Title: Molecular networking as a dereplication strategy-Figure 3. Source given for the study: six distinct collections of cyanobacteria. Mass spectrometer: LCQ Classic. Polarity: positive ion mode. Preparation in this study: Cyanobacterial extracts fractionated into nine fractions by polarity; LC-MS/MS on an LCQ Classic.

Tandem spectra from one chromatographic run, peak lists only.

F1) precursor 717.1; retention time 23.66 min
[557.0,6]
[579.5,1]
[585.1,24]
[599.1,5]
[601.4,3]
[606.0,2]
[607.3,2]
[625.4,2]
[628.9,20]
[644.1,9]
[645.2,2]
[650.8,3]
[655.1,2]
[657.4,5]
[658.0,100]
[659.0,2]
[671.0,38]
[673.3,2]
[675.1,2]
[681.0,1]
[684.3,5]
[685.1,19]
[686.0,2]
[688.0,8]
[689.1,24]
[699.1,10]
[714.6,2]
[717.1,12]

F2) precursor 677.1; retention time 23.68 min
[524.1,1]
[531.1,1]
[556.0,3]
[557.6,2]
[575.0,1]
[588.0,2]
[608.5,1]
[613.2,3]
[614.8,3]
[617.1,6]
[617.7,1]
[625.4,1]
[631.3,1]
[632.7,9]
[633.6,13]
[644.0,2]
[644.8,2]
[648.2,3]
[649.1,5]
[652.6,5]
[653.4,4]
[654.3,12]
[655.3,25]
[656.4,85]
[657.3,100]
[666.0,3]
[671.6,2]
[677.1,27]

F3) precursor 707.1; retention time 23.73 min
[337.0,14]
[426.0,5]
[483.6,10]
[494.9,21]
[580.5,14]
[592.2,10]
[606.6,15]
[620.3,6]
[632.9,8]
[633.9,20]
[647.1,92]
[648.6,8]
[650.2,6]
[650.8,9]
[661.1,24]
[662.9,14]
[664.1,19]
[664.7,6]
[673.8,51]
[675.1,36]
[677.3,8]
[679.0,100]
[680.0,60]
[685.0,6]
[689.0,31]
[694.6,6]
[696.8,26]
[707.0,40]

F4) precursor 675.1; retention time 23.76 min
[397.0,10]
[413.6,9]
[453.0,30]
[480.4,18]
[515.1,9]
[538.2,23]
[540.8,6]
[554.8,18]
[556.6,7]
[572.9,17]
[600.0,19]
[604.4,8]
[606.7,14]
[612.5,25]
[615.1,14]
[619.2,8]
[629.2,24]
[630.4,8]
[643.4,35]
[645.4,8]
[646.9,16]
[654.1,15]
[655.0,100]
[655.9,29]
[657.0,66]
[662.9,23]
[671.3,20]
[675.0,80]

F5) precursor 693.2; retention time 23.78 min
[309.9,12]
[362.5,17]
[420.6,30]
[430.4,19]
[472.4,5]
[488.6,11]
[491.0,7]
[496.6,28]
[556.3,36]
[557.5,25]
[575.0,20]
[580.0,30]
[605.5,6]
[622.5,19]
[624.6,29]
[628.7,15]
[631.9,17]
[632.9,30]
[634.0,19]
[642.7,15]
[658.1,4]
[660.4,22]
[661.1,22]
[661.7,13]
[665.1,74]
[666.2,43]
[675.0,9]
[693.0,100]

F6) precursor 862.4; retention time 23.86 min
[360.0,1]
[394.1,1]
[409.0,1]
[445.0,1]
[484.1,2]
[504.0,2]
[512.8,1]
[537.0,1]
[562.2,1]
[577.8,1]
[591.2,1]
[592.5,3]
[593.1,29]
[594.1,14]
[600.5,2]
[621.4,1]
[634.5,1]
[637.1,1]
[668.2,1]
[680.4,1]
[684.0,1]
[708.2,25]
[709.1,10]
[725.4,2]
[747.3,3]
[748.3,2]
[844.0,1]
[862.3,100]

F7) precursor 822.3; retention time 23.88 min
[376.5,19]
[412.5,20]
[432.1,21]
[434.1,7]
[490.4,14]
[554.1,10]
[557.6,18]
[564.3,30]
[580.1,23]
[584.1,51]
[597.4,17]
[617.6,7]
[630.2,57]
[668.1,62]
[707.2,40]
[715.3,15]
[716.3,14]
[735.4,10]
[737.2,21]
[753.4,37]
[778.0,100]
[804.1,20]
[820.7,5]
[822.1,40]

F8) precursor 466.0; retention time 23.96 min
[164.7,2]
[384.8,2]
[387.8,12]
[397.8,1]
[406.0,100]
[430.0,8]
[434.1,42]
[450.7,11]
[466.1,8]

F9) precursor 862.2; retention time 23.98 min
[354.4,1]
[433.1,3]
[443.9,1]
[449.3,1]
[453.6,1]
[483.7,1]
[484.9,5]
[543.0,2]
[551.7,1]
[568.6,2]
[576.8,1]
[589.2,2]
[593.0,56]
[594.0,13]
[610.8,5]
[611.9,1]
[708.1,40]
[709.2,18]
[725.2,2]
[730.2,2]
[733.9,1]
[747.3,9]
[764.1,2]
[789.8,2]
[794.1,2]
[816.2,1]
[819.1,1]
[862.2,100]

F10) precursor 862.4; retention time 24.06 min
[394.8,1]
[417.1,2]
[443.8,2]
[450.3,2]
[451.3,1]
[466.0,2]
[485.1,3]
[504.0,4]
[506.3,2]
[537.2,1]
[539.5,1]
[588.9,1]
[593.1,58]
[594.1,21]
[611.1,2]
[612.2,1]
[632.8,1]
[657.3,3]
[658.4,1]
[682.0,1]
[708.1,45]
[709.2,24]
[729.3,4]
[747.2,3]
[748.2,3]
[765.0,1]
[775.1,2]
[862.2,100]

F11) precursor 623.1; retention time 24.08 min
[213.1,1]
[333.2,2]
[427.1,1]
[531.0,21]
[550.0,2]
[554.7,2]
[559.0,11]
[562.0,2]
[562.9,4]
[586.9,4]
[590.9,5]
[596.1,3]
[605.0,100]

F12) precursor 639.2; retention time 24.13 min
[387.0,2]
[434.4,1]
[477.2,2]
[478.9,3]
[493.0,1]
[503.2,2]
[521.1,12]
[537.3,4]
[538.1,37]
[547.0,2]
[549.1,1]
[551.9,3]
[561.0,6]
[565.0,16]
[565.9,11]
[579.2,2]
[592.9,6]
[595.1,26]
[610.9,3]
[621.1,100]
[628.4,1]
[639.0,16]

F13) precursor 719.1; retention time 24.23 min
[540.2,2]
[558.1,2]
[559.0,3]
[579.8,1]
[585.1,3]
[586.2,19]
[587.1,12]
[596.7,2]
[612.2,2]
[613.1,2]
[623.2,1]
[627.2,2]
[630.1,16]
[631.1,12]
[645.1,4]
[646.1,2]
[652.9,1]
[658.1,4]
[659.1,100]
[660.1,65]
[671.1,3]
[672.1,68]
[673.1,45]
[675.2,2]
[688.9,3]
[690.0,15]
[691.1,8]
[701.0,1]

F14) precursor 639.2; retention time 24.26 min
[491.9,1]
[493.1,1]
[494.1,1]
[503.2,2]
[521.2,16]
[537.3,8]
[538.1,45]
[547.0,3]
[548.9,1]
[561.3,8]
[565.1,14]
[566.3,8]
[575.1,2]
[579.2,2]
[593.0,2]
[595.2,31]
[607.3,1]
[610.1,2]
[611.1,4]
[621.1,100]
[639.1,13]

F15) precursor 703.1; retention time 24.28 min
[498.6,1]
[571.1,19]
[616.1,15]
[643.1,100]
[644.1,61]
[657.1,20]
[658.9,2]
[675.0,3]

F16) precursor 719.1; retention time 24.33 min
[428.6,2]
[541.4,2]
[552.6,3]
[559.0,6]
[571.2,4]
[586.0,17]
[587.1,24]
[611.6,3]
[626.1,2]
[627.1,2]
[629.1,7]
[630.0,7]
[631.0,13]
[631.9,3]
[641.2,3]
[645.1,8]
[658.3,3]
[659.1,100]
[660.1,71]
[670.5,2]
[672.1,61]
[673.1,45]
[674.5,3]
[689.2,3]
[690.1,13]
[691.1,7]
[701.1,3]
[719.1,4]

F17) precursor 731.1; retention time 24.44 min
[416.0,1]
[584.0,4]
[587.8,3]
[623.9,1]
[629.0,1]
[630.2,10]
[639.3,2]
[642.9,8]
[646.3,3]
[650.4,3]
[651.3,6]
[655.9,2]
[657.1,12]
[658.0,4]
[665.4,1]
[668.2,2]
[669.2,7]
[670.3,5]
[683.0,2]
[684.3,2]
[685.0,100]
[696.0,2]
[697.4,2]
[702.1,2]
[703.0,29]
[713.1,3]
[725.0,3]
[730.9,2]

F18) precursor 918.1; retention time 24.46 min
[274.0,2]
[362.0,2]
[383.9,3]
[424.0,1]
[430.7,3]
[462.3,1]
[472.1,2]
[536.2,4]
[664.6,2]
[700.1,18]
[718.0,13]
[722.2,1]
[736.3,4]
[753.2,2]
[762.0,21]
[768.1,12]
[781.4,6]
[784.3,1]
[786.1,3]
[810.6,2]
[814.2,1]
[850.1,21]
[860.2,4]
[868.1,51]
[881.7,5]
[886.1,33]
[900.1,100]

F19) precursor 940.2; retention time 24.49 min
[405.1,1]
[495.0,1]
[513.2,16]
[543.4,2]
[544.1,14]
[638.1,29]
[639.0,3]
[776.3,2]
[780.3,2]
[790.0,3]
[808.2,100]
[809.3,5]
[940.3,3]

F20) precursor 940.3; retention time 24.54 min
[318.0,1]
[513.1,15]
[544.1,17]
[638.2,27]
[639.2,3]
[790.3,2]
[808.2,100]
[809.2,9]
[940.3,2]

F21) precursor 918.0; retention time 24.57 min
[301.9,7]
[303.8,6]
[366.2,19]
[384.0,8]
[385.9,5]
[408.8,6]
[497.1,5]
[549.7,23]
[619.9,8]
[645.5,7]
[700.1,30]
[718.1,24]
[732.6,9]
[736.2,23]
[762.3,48]
[768.2,31]
[781.5,29]
[791.6,13]
[832.2,20]
[840.7,12]
[849.4,7]
[850.1,30]
[868.1,48]
[874.1,17]
[882.0,21]
[886.2,37]
[899.4,6]
[900.1,100]

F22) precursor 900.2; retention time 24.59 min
[354.5,5]
[384.0,5]
[386.0,4]
[500.0,8]
[529.6,6]
[627.4,4]
[631.1,3]
[654.4,2]
[673.4,8]
[681.9,6]
[690.3,2]
[695.2,4]
[700.1,23]
[718.2,18]
[736.2,15]
[762.0,31]
[763.5,4]
[768.1,10]
[814.0,4]
[826.6,2]
[832.0,24]
[841.4,4]
[850.0,14]
[853.3,3]
[864.1,7]
[868.2,100]
[881.9,11]
[882.5,3]

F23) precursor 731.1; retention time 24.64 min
[539.2,2]
[541.0,1]
[557.0,6]
[579.1,2]
[585.0,20]
[601.1,1]
[613.2,3]
[624.8,1]
[629.0,16]
[630.0,1]
[658.0,100]
[659.1,4]
[684.2,1]
[685.1,46]
[702.0,11]
[703.1,9]
[731.1,6]

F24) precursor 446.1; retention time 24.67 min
[315.9,5]
[350.2,3]
[372.3,2]
[385.5,2]
[386.1,100]
[410.1,41]
[414.1,39]
[446.2,9]

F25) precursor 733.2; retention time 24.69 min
[559.0,3]
[570.9,2]
[586.0,13]
[587.2,13]
[595.3,4]
[603.6,3]
[613.9,2]
[615.0,4]
[624.9,2]
[625.8,2]
[626.5,2]
[630.0,5]
[630.9,12]
[632.3,3]
[645.0,2]
[657.8,5]
[659.1,100]
[660.1,89]
[661.2,2]
[686.1,38]
[687.1,32]
[688.1,2]
[689.1,2]
[702.9,3]
[704.0,23]
[705.1,4]
[715.2,4]
[733.0,4]

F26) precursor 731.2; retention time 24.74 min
[389.7,1]
[541.0,4]
[557.0,6]
[567.5,1]
[585.0,17]
[586.1,1]
[613.1,4]
[613.9,1]
[625.2,1]
[629.0,10]
[630.2,1]
[639.2,2]
[657.3,2]
[658.1,100]
[659.0,8]
[660.2,1]
[669.9,2]
[685.1,31]
[687.0,1]
[694.7,2]
[701.9,9]
[703.2,19]
[704.0,1]
[718.0,1]
[725.1,2]
[731.2,4]

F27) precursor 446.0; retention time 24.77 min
[316.0,3]
[349.9,6]
[377.4,3]
[386.1,100]
[409.4,1]
[410.1,39]
[414.0,30]
[446.0,6]

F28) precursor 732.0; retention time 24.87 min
[391.7,2]
[468.7,2]
[540.3,3]
[557.1,3]
[585.1,12]
[586.1,10]
[592.9,2]
[595.6,2]
[597.2,1]
[615.0,3]
[622.2,3]
[628.9,10]
[630.0,11]
[631.0,3]
[639.9,2]
[658.1,100]
[659.0,52]
[660.0,4]
[670.2,2]
[685.1,49]
[686.1,37]
[699.9,1]
[702.9,5]
[704.0,12]
[712.9,2]
[714.5,3]
[724.4,2]
[732.1,4]

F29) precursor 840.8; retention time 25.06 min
[330.7,13]
[359.0,11]
[396.7,45]
[397.5,3]
[443.9,24]
[481.9,7]
[483.2,19]
[494.9,3]
[571.0,100]
[571.9,15]
[577.6,17]
[598.3,7]
[610.0,4]
[611.1,7]
[628.0,5]
[635.0,4]
[701.1,11]
[703.7,5]
[717.2,10]
[719.9,9]
[725.0,18]
[772.4,5]
[778.2,7]
[793.7,2]
[804.4,7]
[822.2,31]
[823.3,2]

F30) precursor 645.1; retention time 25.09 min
[537.0,18]
[551.6,10]
[555.0,14]
[571.0,14]
[577.6,3]
[583.2,9]
[598.6,4]
[599.2,2]
[601.1,89]
[613.7,2]
[618.6,9]
[620.6,6]
[626.9,100]
[645.1,6]

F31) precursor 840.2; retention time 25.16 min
[358.6,18]
[396.9,19]
[424.2,5]
[443.8,9]
[466.8,3]
[482.1,31]
[561.6,2]
[570.9,100]
[609.9,3]
[643.6,9]
[647.3,3]
[662.7,10]
[675.7,4]
[691.3,3]
[697.4,5]
[703.7,32]
[714.3,23]
[724.7,8]
[771.5,12]
[782.5,22]
[793.6,4]
[812.0,4]
[822.2,65]
[840.3,3]

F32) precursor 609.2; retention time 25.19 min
[503.3,1]
[519.9,1]
[533.2,3]
[534.1,2]
[536.1,13]
[537.0,2]
[548.8,1]
[550.2,14]
[551.2,2]
[562.9,3]
[563.8,1]
[565.1,4]
[566.1,5]
[577.3,1]
[590.5,2]
[591.3,9]
[592.1,5]
[609.1,100]

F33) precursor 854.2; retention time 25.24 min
[513.1,9]
[543.5,3]
[544.1,13]
[610.1,10]
[762.0,2]
[780.2,100]

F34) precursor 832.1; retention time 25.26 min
[578.0,4]
[672.3,21]
[678.3,2]
[689.6,7]
[695.7,1]
[707.9,7]
[726.3,9]
[734.2,1]
[735.5,3]
[740.2,3]
[758.3,4]
[763.1,9]
[764.0,3]
[781.9,36]
[800.1,11]
[814.0,100]
[832.2,21]

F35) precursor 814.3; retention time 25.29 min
[291.1,7]
[345.7,5]
[346.5,3]
[350.1,4]
[356.1,8]
[358.9,6]
[407.1,8]
[487.8,3]
[495.2,20]
[502.4,3]
[529.4,3]
[541.2,9]
[570.9,17]
[654.2,10]
[672.1,51]
[676.1,53]
[678.7,20]
[690.2,39]
[708.3,39]
[713.6,5]
[725.3,7]
[740.1,58]
[746.0,11]
[751.6,5]
[771.0,8]
[782.1,100]
[805.9,7]
[814.6,53]

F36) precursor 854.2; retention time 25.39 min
[446.5,8]
[455.4,11]
[495.1,12]
[513.2,19]
[524.5,31]
[543.9,24]
[581.0,17]
[582.6,32]
[609.5,13]
[610.4,8]
[657.3,23]
[680.8,24]
[718.0,2]
[728.5,13]
[780.1,100]
[791.3,10]
[793.3,41]
[795.1,3]
[808.5,9]
[835.2,32]
[854.2,10]

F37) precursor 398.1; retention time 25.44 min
[161.8,3]
[218.7,2]
[268.0,3]
[324.4,1]
[338.2,100]
[339.3,2]
[356.0,1]
[366.2,45]
[398.1,25]

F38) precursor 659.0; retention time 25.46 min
[386.8,1]
[451.0,1]
[514.9,1]
[530.4,1]
[536.9,3]
[539.2,1]
[569.0,2]
[576.5,3]
[579.1,1]
[581.7,2]
[583.1,10]
[590.2,3]
[599.3,5]
[600.2,1]
[614.9,3]
[627.2,21]
[627.8,2]
[630.3,3]
[633.4,1]
[641.1,11]
[652.2,2]
[659.1,100]

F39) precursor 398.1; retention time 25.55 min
[268.0,1]
[338.2,100]
[339.2,2]
[366.2,45]
[398.1,27]

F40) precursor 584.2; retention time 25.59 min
[197.0,12]
[225.1,24]
[226.1,8]
[240.5,6]
[260.7,5]
[264.2,6]
[270.9,5]
[275.1,6]
[296.0,8]
[297.0,5]
[315.1,5]
[337.9,5]
[343.0,14]
[343.8,10]
[349.8,6]
[362.7,8]
[375.0,12]
[379.9,5]
[390.8,5]
[464.6,8]
[492.1,100]
[502.8,6]
[507.0,7]
[533.2,10]
[547.7,6]
[565.5,13]
[573.0,16]
[584.1,17]

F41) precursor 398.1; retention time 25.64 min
[161.8,1]
[285.1,4]
[338.2,100]
[339.1,2]
[341.9,1]
[356.1,2]
[366.2,46]
[367.3,1]
[398.1,35]

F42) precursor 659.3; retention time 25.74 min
[396.2,1]
[522.5,1]
[524.3,2]
[558.8,1]
[565.0,1]
[571.1,1]
[575.8,2]
[577.9,1]
[583.0,8]
[584.0,2]
[590.4,2]
[599.0,1]
[600.3,3]
[614.8,2]
[616.1,1]
[618.5,1]
[627.1,24]
[628.1,7]
[641.1,7]
[642.2,6]
[659.1,100]

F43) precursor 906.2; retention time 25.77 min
[430.8,21]
[473.4,23]
[498.8,24]
[508.6,5]
[523.8,26]
[572.5,13]
[619.0,22]
[633.6,29]
[653.2,10]
[702.6,41]
[710.9,28]
[717.1,14]
[730.3,12]
[768.9,55]
[770.4,100]
[836.9,11]
[838.5,87]
[843.1,12]
[860.4,4]

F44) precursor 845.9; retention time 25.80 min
[431.5,73]
[485.3,72]
[500.6,17]
[505.4,11]
[508.4,26]
[521.0,86]
[573.4,92]
[594.6,100]
[603.9,44]
[618.1,74]
[636.3,26]
[641.4,46]
[658.4,37]
[689.5,78]
[692.0,58]
[729.9,86]
[730.9,56]
[739.3,45]
[759.2,20]
[762.3,42]
[777.6,33]
[800.0,59]

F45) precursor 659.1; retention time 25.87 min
[537.2,1]
[555.2,2]
[576.9,1]
[580.4,1]
[583.1,1]
[590.4,1]
[599.1,5]
[609.0,1]
[615.1,1]
[627.2,17]
[641.2,12]
[642.0,1]
[659.1,100]

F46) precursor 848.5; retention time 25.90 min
[466.0,1]
[489.9,1]
[508.1,2]
[548.3,1]
[557.1,1]
[579.0,2]
[580.1,2]
[597.2,1]
[598.0,1]
[656.7,1]
[666.2,1]
[694.2,70]
[695.2,44]
[705.6,1]
[711.3,5]
[722.3,1]
[751.1,3]
[774.8,1]
[801.7,3]
[804.1,2]
[813.3,1]
[848.3,100]

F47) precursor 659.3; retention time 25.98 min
[423.5,1]
[537.1,3]
[555.2,1]
[576.8,1]
[577.5,2]
[583.1,2]
[584.0,1]
[589.4,1]
[599.2,3]
[600.1,2]
[601.4,1]
[615.1,2]
[616.5,1]
[620.0,2]
[623.2,1]
[627.1,14]
[628.2,7]
[629.2,1]
[641.1,6]
[642.1,2]
[647.9,2]
[650.0,1]
[659.1,100]

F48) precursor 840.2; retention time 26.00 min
[358.5,13]
[381.3,14]
[397.2,58]
[431.4,14]
[443.9,100]
[464.2,14]
[482.1,92]
[500.7,10]
[510.4,15]
[528.8,26]
[553.9,23]
[571.1,77]
[598.0,8]
[636.2,14]
[702.4,14]
[703.4,65]
[704.3,51]
[723.9,12]
[725.3,59]
[735.3,71]
[772.4,17]
[778.4,13]
[779.8,15]
[794.2,20]
[795.1,13]
[821.5,34]
[822.2,60]
[840.0,73]

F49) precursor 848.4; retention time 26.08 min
[241.0,1]
[507.8,1]
[535.6,2]
[578.9,7]
[580.1,3]
[595.3,1]
[597.0,4]
[597.8,3]
[606.4,1]
[639.2,3]
[643.5,1]
[665.5,1]
[694.2,90]
[695.2,61]
[704.1,1]
[711.4,4]
[742.9,2]
[752.4,2]
[779.4,3]
[831.2,3]
[848.2,100]

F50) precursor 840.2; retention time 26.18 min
[294.6,10]
[327.7,8]
[397.0,38]
[400.1,5]
[443.9,42]
[482.0,38]
[494.9,6]
[516.0,2]
[520.3,2]
[540.7,2]
[547.1,2]
[558.4,4]
[571.0,100]
[597.9,8]
[609.6,3]
[611.9,2]
[613.2,2]
[628.2,7]
[636.8,5]
[659.2,3]
[672.0,2]
[703.3,2]
[716.0,3]
[725.1,27]
[771.2,3]
[778.3,6]
[796.1,4]
[822.1,83]

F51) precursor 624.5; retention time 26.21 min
[352.6,1]
[420.3,2]
[488.8,2]
[523.2,7]
[532.4,2]
[564.2,11]
[565.1,14]
[566.1,3]
[593.1,9]
[605.8,4]
[607.4,2]
[624.3,100]
